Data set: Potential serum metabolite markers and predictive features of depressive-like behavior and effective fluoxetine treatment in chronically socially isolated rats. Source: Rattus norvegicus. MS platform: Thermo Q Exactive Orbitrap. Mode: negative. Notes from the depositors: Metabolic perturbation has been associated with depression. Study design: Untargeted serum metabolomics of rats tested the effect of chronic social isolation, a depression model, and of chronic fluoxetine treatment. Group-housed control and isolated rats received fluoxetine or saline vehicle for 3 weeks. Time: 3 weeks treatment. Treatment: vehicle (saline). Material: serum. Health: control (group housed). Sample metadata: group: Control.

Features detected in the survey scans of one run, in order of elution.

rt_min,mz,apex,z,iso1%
0.32,87.0094,2.3e5,-,-
0.32,137.0258,1.3e4,-,-
0.32,177.9066,1.2e4,-,-
0.32,162.8436,9.4e3,-,-
0.38,86.0002,2.7e5,-,-
0.38,89.0279,3.4e4,-,-
0.50,120.9026,5.8e4,-,-
0.50,89.0286,2.9e4,-,-
0.50,89.0293,1.2e4,-,-
0.50,89.0032,9.5e3,-,-
0.56,164.8404,9.2e3,-,-
0.79,491.3407,1.6e5,-,-
0.85,79.9566,4.9e5,-,-
0.85,381.2312,3.7e5,-,-
0.85,477.3239,9.2e4,-,-
0.91,134.8990,1.5e4,-,-
0.97,355.2043,3.6e5,-,-
0.97,209.1189,3.4e5,-,-
0.97,261.1132,2.6e5,-,-
0.97,162.9835,2.4e5,-,-
0.97,183.1034,1.6e5,-,-
0.97,341.1963,1.5e5,-,-
0.97,211.1348,1.2e5,-,-
0.97,249.1500,9.1e4,-,-
0.97,236.1056,7.2e4,-,-
0.97,250.1450,5.2e4,-,-
0.97,172.8310,2.6e4,-,-
1.02,231.9321,5.1e5,-,-
1.02,87.0093,4.2e5,-,-
1.02,137.0985,4.2e5,-,-
1.02,159.1037,3.4e5,-,-
1.02,134.8665,2.9e5,-,-
1.02,121.0309,2.6e5,-,-
1.02,257.1762,2.0e5,-,-
1.02,75.0089,1.7e5,-,-
1.02,169.0880,1.3e5,-,-
1.02,179.0722,1.2e5,-,-
1.02,109.0672,8.8e4,-,-
1.02,197.0826,8.7e4,-,-
1.02,379.2496,8.1e4,-,-
1.02,365.2100,6.7e4,-,-
1.02,155.0725,5.5e4,-,-
1.02,84.9912,4.7e4,-,-
1.08,885.5505,4.3e5,1,52
1.08,134.8960,4.1e5,-,-
1.08,126.9373,3.8e5,-,-
1.08,66.0097,3.7e5,-,-
1.08,291.0664,3.4e5,-,-
1.08,118.9055,3.0e5,-,-
1.08,116.9086,3.0e5,-,-
1.08,92.0352,2.9e5,-,-
1.08,96.0100,2.4e5,-,-
1.08,128.9344,2.3e5,-,-
1.08,135.9722,2.1e5,-,-
1.08,183.0056,1.6e5,-,-
1.08,131.0362,1.2e5,-,-
1.08,120.9026,9.1e4,-,-
1.08,858.5226,8.2e4,-,-
1.08,155.8753,4.7e4,-,-
1.14,146.9672,1.1e5,-,-
1.14,256.0652,1.1e5,-,-
1.14,166.0156,8.1e4,-,-
1.14,204.1247,7.2e4,-,-
1.14,254.0804,5.4e4,-,-
1.14,240.1012,4.0e4,-,-
1.14,133.9931,1.2e4,-,-
1.20,141.1298,4.4e5,-,-
1.20,138.0209,3.9e5,-,-
1.20,281.0990,9.0e4,-,-
1.20,172.0415,7.6e4,-,-
1.20,261.0438,6.6e4,-,-
1.20,193.0877,6.2e4,-,-
1.20,138.0321,5.4e4,-,-
1.20,219.1072,3.8e4,-,-
1.26,159.1038,4.9e5,-,-
1.26,398.2185,3.1e5,-,-
1.26,371.1995,2.3e5,-,-
1.26,185.0828,1.5e5,-,-
1.26,359.2230,1.4e5,-,-
1.26,255.1604,1.3e5,-,-
1.26,118.0174,1.8e4,-,-
1.31,215.1297,4.9e5,-,-
1.31,179.0724,2.0e5,-,-
1.31,299.2591,2.0e5,-,-
1.31,171.0674,1.8e5,-,-
1.31,451.2703,1.3e5,-,-
1.31,183.1034,1.2e5,-,-
1.31,227.1294,1.1e5,-,-
1.31,233.0129,9.1e4,-,-
1.31,269.2123,6.4e4,-,-
1.31,253.1449,4.3e4,-,-
1.37,351.2177,5.8e5,1,17
1.37,125.0985,4.8e5,-,-
1.37,143.0725,4.5e5,-,-
1.37,229.1449,3.9e5,-,-
1.37,199.0983,3.2e5,-,-
1.37,130.0886,2.5e5,-,-
1.37,225.1138,2.3e5,-,-
1.37,391.2855,2.2e5,-,-
1.37,375.2178,1.9e5,-,-
1.37,223.0982,1.5e5,-,-
1.37,414.2134,1.5e5,-,-
1.37,125.9303,1.4e5,-,-
1.37,377.2334,1.4e5,-,-
1.37,173.1192,1.4e5,-,-
1.37,231.1242,1.1e5,-,-
1.37,204.0306,1.1e5,-,-
1.37,194.0828,1.0e5,-,-
1.37,241.1449,1.0e5,-,-
1.37,237.1140,1.0e5,-,-
1.37,365.2100,9.5e4,-,-
1.37,169.0880,9.4e4,-,-
1.37,387.1943,9.1e4,-,-
1.37,327.2179,8.9e4,-,-
1.37,269.1392,8.8e4,-,-
1.37,430.2081,8.1e4,-,-
1.37,215.0931,7.6e4,-,-
1.37,257.1397,7.1e4,-,-
1.37,239.0928,6.7e4,-,-
1.37,239.1292,6.2e4,-,-
1.37,391.2128,5.8e4,-,-
1.37,134.0009,3.1e4,-,-
1.37,153.0933,1.9e4,-,-
1.43,154.0522,5.0e5,-,-
1.43,259.1186,2.2e5,-,-
1.43,197.1190,1.2e5,-,-
1.43,127.0414,9.4e4,-,-
1.43,113.0259,8.8e4,-,-
1.43,369.2284,8.6e4,-,-
1.43,197.0827,7.6e4,-,-
1.43,101.0256,5.4e4,-,-
1.48,217.1087,4.6e4,-,-
1.54,161.0830,2.8e5,-,-
1.54,175.0985,2.8e5,-,-
1.54,135.0464,2.5e5,-,-
1.54,79.9561,2.4e5,-,-
1.54,162.9835,1.0e5,-,-
1.59,86.0002,3.8e5,-,-
1.59,162.8951,3.0e5,-,-
1.59,156.0678,2.8e5,-,-
1.59,160.8980,2.5e5,-,-
1.59,217.0722,2.2e5,-,-
1.59,143.0361,2.0e5,-,-
1.59,163.0412,1.6e5,-,-
1.59,72.9932,1.3e5,-,-
1.59,195.8117,8.6e4,-,-
1.64,160.0415,5.6e5,-,-
1.64,89.0297,4.8e5,-,-
1.64,89.0354,4.0e5,-,-
1.64,197.8086,9.8e4,-,-
1.64,199.8059,5.0e4,-,-
1.70,245.0490,5.7e5,-,-
1.70,203.0932,4.1e5,-,-
1.70,91.0043,3.7e5,-,-
1.70,128.9343,3.1e5,-,-
1.70,134.8960,2.8e5,-,-
1.70,89.0026,2.8e5,-,-
1.70,85.0299,2.3e5,-,-
1.70,188.9504,2.0e5,-,-
1.70,142.0520,1.3e5,-,-
1.70,115.9221,7.2e4,-,-
1.75,89.0473,4.6e5,-,-
1.75,265.0752,2.5e5,-,-
1.75,100.9346,2.0e5,-,-
1.75,221.0128,1.9e5,-,-
1.75,293.1061,1.0e5,-,-
1.81,389.0915,4.4e5,-,-
1.81,329.0700,4.4e5,-,-
1.81,337.0388,2.8e5,-,-
1.81,110.9771,3.7e4,-,-
1.81,99.9266,3.4e4,-,-
1.86,253.0504,2.4e5,-,-
1.86,250.1120,2.0e5,-,-
1.86,216.0881,1.4e5,-,-
1.86,174.0780,1.3e5,-,-
1.86,101.0254,1.1e5,-,-
1.86,89.0094,3.7e4,-,-
1.86,115.0221,3.6e4,-,-
1.92,115.0050,4.8e5,-,-
1.92,188.0031,4.5e5,-,-
1.92,264.9659,1.3e5,-,-
1.92,219.0516,3.5e4,-,-
1.97,192.9819,2.6e5,-,-
1.97,231.0336,2.5e5,-,-
1.97,324.0005,1.9e5,1,9
1.97,279.0002,1.6e5,-,-
1.97,199.0078,1.4e5,-,-
1.97,373.1323,1.4e5,-,-
1.97,191.0029,9.9e4,-,-
1.97,293.0158,9.2e4,-,-
1.97,127.0163,8.6e4,-,-
1.97,275.0232,8.6e4,-,-
1.97,157.0128,6.1e4,-,-
1.97,209.0462,6.1e4,-,-
1.97,135.0312,5.8e4,-,-
1.97,248.0963,5.4e4,-,-
1.97,162.8402,5.4e4,-,-
1.97,217.1087,4.5e4,-,-
1.97,273.0439,4.4e4,-,-
1.97,259.1186,4.4e4,-,-
1.97,119.9483,3.9e4,-,-
1.97,353.0338,3.8e4,-,-
1.97,263.0053,3.7e4,-,-
2.03,152.9874,4.5e5,-,-
2.03,243.0334,4.1e5,-,-
2.03,177.0236,3.8e5,-,-
2.03,274.0391,3.2e5,-,-
2.03,74.0330,2.4e5,-,-
2.03,247.0283,2.3e5,-,-
2.03,236.0964,1.3e5,-,-
2.03,173.0828,1.1e5,-,-
2.03,80.9656,1.0e5,-,-
2.03,327.1451,9.8e4,-,-
2.03,201.9977,7.2e4,-,-
2.03,160.8431,6.8e4,-,-
2.03,276.0183,6.7e4,-,-
2.03,233.0129,5.6e4,-,-
2.03,191.0934,5.0e4,-,-
2.03,333.1555,4.6e4,-,-
2.03,278.9235,4.3e4,-,-
2.03,361.1175,3.9e4,-,-
2.03,175.0257,3.6e4,-,-
2.03,887.5582,2.8e4,-,-
2.08,75.0090,2.1e5,-,-
2.08,247.1189,1.1e5,-,-
2.08,160.0626,6.7e4,-,-
2.08,260.0598,6.6e4,-,-
2.08,304.0496,1.4e4,-,-
2.13,250.0722,4.8e5,1,14
2.13,89.0476,1.7e5,-,-
2.13,153.0204,1.5e5,-,-
2.13,89.0147,7.3e4,-,-
2.13,116.0730,6.3e4,-,-
2.13,146.9671,5.9e4,-,-
2.13,248.0563,5.0e4,-,-
2.13,182.8751,2.1e4,-,-
2.19,74.0249,2.0e5,-,-
2.19,249.0882,1.6e5,-,-
2.19,173.0271,1.3e5,-,-
2.19,117.0571,1.2e5,-,-
2.19,187.0619,5.6e4,-,-
2.19,140.0365,5.3e4,-,-
2.19,341.0334,4.8e4,-,-
2.19,107.0515,3.6e4,-,-
2.19,309.0074,3.1e4,-,-
2.19,172.0309,2.8e4,-,-
2.19,465.3044,2.5e4,-,-
2.24,216.9817,2.1e5,-,-
2.24,162.0241,6.7e4,-,-
2.24,248.0604,6.4e4,-,-
2.24,423.0393,6.4e4,-,-
2.24,361.1503,4.5e4,-,-
2.24,249.0806,3.6e4,-,-
2.24,251.0233,3.4e4,-,-
2.24,224.9716,1.7e4,-,-
2.30,178.8813,4.9e5,-,-
2.30,96.9611,2.4e5,-,-
2.30,258.0444,2.3e5,-,-
2.30,144.0314,1.0e5,-,-
2.30,79.9567,4.3e4,-,-
2.30,197.0131,2.7e4,-,-
2.30,126.0209,1.7e4,-,-
2.30,415.1793,1.4e4,-,-
2.35,89.0348,9.6e4,-,-
2.35,291.0179,7.5e4,-,-
2.35,99.0462,7.0e4,-,-
2.35,322.9497,5.7e4,-,-
2.35,190.0518,5.1e4,-,-
2.35,248.0235,5.0e4,-,-
2.35,246.0077,4.6e4,-,-
2.35,206.9975,3.2e4,-,-
2.35,193.0184,1.3e4,-,-
2.41,238.9693,4.0e5,-,-
2.41,155.0129,2.3e5,-,-
2.41,216.0565,1.6e5,-,-
2.41,165.0413,1.4e5,-,-
2.41,215.9975,1.3e5,-,-
2.41,119.0515,1.3e5,-,-
2.41,134.0387,1.1e5,-,-
2.41,229.1196,1.0e5,-,-
2.41,101.0255,8.7e4,-,-
2.41,491.2287,8.7e4,-,-
2.41,209.0673,8.3e4,-,-
2.41,204.0882,8.3e4,-,-
2.41,229.0177,8.0e4,-,-
2.41,493.2441,6.9e4,1,30
2.41,216.0880,6.4e4,-,-
2.41,141.0206,2.6e4,-,-
2.41,152.0728,2.2e4,-,-
2.41,245.1030,2.2e4,-,-
2.41,144.0466,1.8e4,-,-
2.41,225.0619,1.5e4,-,-
2.47,217.0180,5.7e5,1,8
2.47,251.0596,4.4e5,1,14
2.47,311.0231,3.9e5,1,13
2.47,349.0023,3.8e5,1,15
2.47,215.1044,3.2e5,-,-
2.47,116.0519,2.8e5,-,-
2.47,259.1297,1.5e5,-,-
2.47,202.0728,1.2e5,-,-
2.47,363.0757,1.1e5,-,-
2.47,247.0281,1.1e5,-,-
2.47,239.0599,7.9e4,-,-
2.47,220.9766,4.7e4,-,-
2.47,223.0649,1.9e4,-,-
2.47,189.9506,1.4e4,-,-
2.47,118.0061,1.2e4,-,-
2.52,253.0177,3.4e5,-,-
2.52,134.8959,3.3e5,-,-
2.52,169.0185,2.0e5,-,-
2.52,108.0467,1.2e5,-,-
2.52,197.8086,9.8e4,-,-
2.52,249.0075,9.7e4,-,-
2.52,136.8928,8.0e4,-,-
2.52,195.8115,7.4e4,-,-
2.52,186.0464,5.5e4,-,-
2.52,190.9662,5.5e4,-,-
2.52,243.9681,5.1e4,-,-
2.52,179.0392,4.6e4,-,-
2.52,98.0257,4.0e4,-,-
2.52,199.8057,3.6e4,-,-
2.52,200.0935,3.3e4,-,-
2.52,198.0415,3.0e4,-,-
2.52,258.0081,2.0e4,-,-
2.52,275.0231,1.8e4,-,-
2.58,635.4532,4.7e5,1,46
2.58,102.0207,2.4e5,-,-
2.58,633.4372,1.1e5,-,-
2.58,645.3950,7.1e4,-,-
2.58,220.0653,5.5e4,-,-
2.58,401.1239,5.5e4,-,-
2.58,698.4497,5.3e4,-,-
2.58,223.0576,5.2e4,-,-
2.58,148.9924,4.1e4,-,-
2.58,262.9865,3.9e4,-,-
2.58,140.9971,2.7e4,-,-
2.58,153.0316,1.3e4,-,-
2.63,670.4177,2.0e5,1,44
2.63,218.0132,1.4e5,-,-
2.63,188.9504,1.3e5,-,-
2.63,210.0236,7.8e4,-,-
2.63,496.2735,6.1e4,-,-
2.63,67.6050,2.1e4,-,-
2.63,290.0341,1.5e4,-,-
2.69,112.9870,5.6e5,-,-
2.69,86.0001,3.2e5,-,-
2.69,605.4060,3.1e5,1,36
2.69,785.3796,3.0e5,-,-
2.69,119.0361,2.2e5,-,-
2.69,265.0410,2.0e5,-,-
2.69,273.0651,1.5e5,-,-
2.69,179.0029,1.2e5,-,-
2.69,204.0881,9.5e4,-,-
2.69,111.0214,9.4e4,-,-
2.69,343.1398,9.2e4,-,-
2.69,345.1014,8.4e4,-,-
2.69,125.0256,6.7e4,-,-
2.69,395.0079,4.6e4,-,-
2.69,138.0320,4.3e4,-,-
2.69,93.0102,3.9e4,-,-
2.69,87.0124,3.4e4,-,-
2.69,194.0828,1.8e4,-,-
2.69,144.9609,1.6e4,-,-
2.74,642.3864,5.3e5,1,39
2.74,64.3788,4.9e5,-,-
2.74,102.0571,2.0e5,-,-
2.74,203.9977,1.7e5,-,-
2.74,88.0127,1.6e5,-,-
2.74,745.4209,1.5e5,1,48
2.74,64.4903,1.3e5,-,-
2.74,155.8753,7.5e4,-,-
2.74,233.1034,7.3e4,-,-
2.74,446.1223,6.7e4,-,-
2.74,130.9312,5.8e4,-,-
2.74,232.0006,4.9e4,-,-
2.74,159.0310,4.3e4,-,-
2.74,309.1013,4.3e4,-,-
2.74,625.3962,3.8e4,-,-
2.74,160.0084,3.2e4,-,-
2.74,143.0724,1.4e4,-,-
2.80,189.0584,3.7e5,-,-
2.80,252.0879,2.9e5,-,-
2.80,587.3359,2.5e5,-,-
2.80,787.4857,1.8e5,-,-
2.80,145.0518,1.8e5,-,-
2.80,177.0413,1.5e5,-,-
2.80,614.3552,1.4e5,-,-
2.80,202.0729,1.3e5,-,-
2.80,72.9932,1.1e5,-,-
2.80,398.1013,9.5e4,-,-
2.80,168.0676,8.7e4,-,-
2.80,392.0481,8.2e4,-,-
2.80,105.0205,8.1e4,-,-
2.80,201.0234,7.1e4,-,-
2.80,124.0780,6.6e4,-,-
2.80,80.9655,6.1e4,-,-
2.80,172.9922,5.9e4,-,-
2.80,262.0025,5.7e4,-,-
2.80,271.1300,5.5e4,-,-
2.80,173.0463,5.3e4,-,-
